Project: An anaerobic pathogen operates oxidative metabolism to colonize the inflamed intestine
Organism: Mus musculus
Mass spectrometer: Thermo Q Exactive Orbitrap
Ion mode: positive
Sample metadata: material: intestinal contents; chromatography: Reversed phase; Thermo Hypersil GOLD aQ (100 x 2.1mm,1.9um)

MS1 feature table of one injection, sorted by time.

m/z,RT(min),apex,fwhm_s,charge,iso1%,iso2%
446.1517,1.16,2.9e6,2,1,20,-
507.1571,1.16,2.9e6,2,1,23,-
421.1564,1.16,2.8e6,3,1,23,-
363.1509,1.16,2.1e6,2,-,-,-
274.1033,1.16,2.0e6,2,1,14,-
331.1611,1.16,1.9e6,4,1,11,17
308.1703,1.16,1.6e6,2,-,-,-
168.0656,1.16,1.5e6,12,-,-,-
203.1392,1.16,1.2e6,2,-,-,-
274.1873,1.16,1.2e6,2,-,-,-
186.1126,1.16,1.1e6,2,-,-,-
195.1235,1.16,1.0e6,2,-,-,-
166.1208,1.16,9.4e5,3,-,-,-
334.1244,1.17,9.3e6,3,1,13,-
203.1027,1.17,6.7e6,2,1,9,-
173.0922,1.17,6.3e6,2,1,10,-
130.0976,1.17,4.6e6,2,-,-,-
219.1340,1.17,4.6e6,2,1,7,-
301.1506,1.17,2.8e6,2,1,12,-
275.1237,1.17,1.7e6,2,-,-,-
347.1560,1.17,1.7e6,2,-,-,-
449.1514,1.17,1.6e6,3,-,-,-
264.1077,1.17,1.5e6,3,-,-,-
283.0416,1.17,1.0e6,2,-,-,-
190.1186,1.17,1.0e6,2,-,-,-
303.1550,1.17,9.9e5,3,-,-,-
80.1313,1.17,8.7e6,1,1,5,-
145.1336,1.17,6.8e6,2,1,8,-
130.0863,1.17,5.6e6,3,1,6,-
156.0656,1.17,2.9e6,2,-,-,-
290.1346,1.17,2.0e6,3,1,16,-
169.0357,1.17,1.5e6,2,-,-,-
356.1550,1.17,9.0e5,8,-,-,-
162.0762,1.18,7.2e6,3,1,7,-
244.1293,1.18,1.8e6,3,-,-,-
125.1302,1.18,1.7e6,2,-,-,-
167.0374,1.18,9.9e5,3,-,-,-
190.1074,1.18,3.7e6,2,1,11,-
247.1289,1.18,3.3e6,3,1,15,-
245.1496,1.18,1.4e6,5,-,-,-
204.1232,1.19,6.6e6,3,1,10,-
175.1191,1.20,9.6e5,4,-,-,-
231.0976,1.20,1.6e6,3,-,-,-
137.0459,1.21,9.1e6,1,-,-,-
256.0927,1.21,8.3e5,3,-,-,-
254.1247,1.21,1.7e6,4,-,-,-
113.0344,1.22,1.4e6,7,-,-,-
126.1365,1.24,8.4e6,1,-,-,-
274.0920,1.25,2.7e6,4,1,11,-
125.0427,1.25,1.4e6,4,-,-,-
325.1427,1.26,1.1e6,4,-,-,-
259.1289,1.26,9.5e5,4,-,-,-
126.1365,1.27,8.1e6,2,-,-,-
112.0504,1.27,3.4e6,8,-,-,-
208.0639,1.27,3.1e6,4,1,8,-
98.5122,1.27,9.6e5,12,-,-,-
229.1547,1.27,2.3e6,5,1,12,-
210.0609,1.29,9.9e5,3,-,-,-
160.0605,1.29,1.8e6,3,1,6,-
303.1186,1.31,1.5e6,3,1,14,-
133.0318,1.32,1.9e6,3,1,6,-
130.0863,1.33,2.1e6,3,-,-,-
393.2858,1.33,9.6e5,3,1,25,-
222.6557,1.35,2.3e6,3,2,18,-
418.2658,1.36,1.1e6,3,1,18,-
173.0922,1.36,2.0e6,4,1,8,-
303.1549,1.36,1.3e6,2,-,-,-
361.1716,1.37,4.8e6,2,1,14,2
332.0752,1.37,1.0e6,2,1,11,-
417.1865,1.37,2.5e6,2,-,-,-
282.1196,1.37,2.0e6,2,1,13,-
158.1176,1.38,2.4e6,3,1,12,-
105.0679,1.38,2.1e6,2,-,-,-
274.1032,1.38,1.0e6,4,-,-,-
255.1339,1.38,8.0e6,2,1,13,-
421.1562,1.38,1.4e6,1,1,15,-
365.1388,1.38,1.0e6,1,1,16,-
383.2287,1.39,7.4e6,2,1,19,-
321.1291,1.39,7.0e6,2,1,12,-
334.1243,1.39,5.1e6,2,1,13,-
190.1187,1.39,1.3e6,2,-,-,-
264.1342,1.39,1.2e6,2,-,-,-
128.0706,1.39,9.8e5,2,-,-,-
345.2495,1.39,9.5e5,2,-,-,-
280.1391,1.39,9.0e5,3,-,-,-
156.0656,1.39,5.7e6,2,1,7,-
192.1181,1.39,5.0e6,2,2,17,-
144.6053,1.40,6.3e6,2,-,-,-
175.1191,1.40,3.7e6,2,-,-,-
173.1286,1.40,2.9e6,2,2,17,-
286.6918,1.40,1.8e6,2,-,-,-
191.4638,1.40,1.3e6,2,-,-,-
302.6558,1.40,1.1e6,2,-,-,-
166.0725,1.40,6.3e6,2,1,7,-
288.2029,1.40,6.3e6,2,1,11,-
188.1157,1.40,5.1e6,2,2,15,-
180.1000,1.40,2.7e6,2,-,-,-
301.1716,1.40,2.0e6,2,3,47,-
130.0863,1.40,1.9e6,2,-,-,-
260.6310,1.40,1.7e6,3,-,-,-
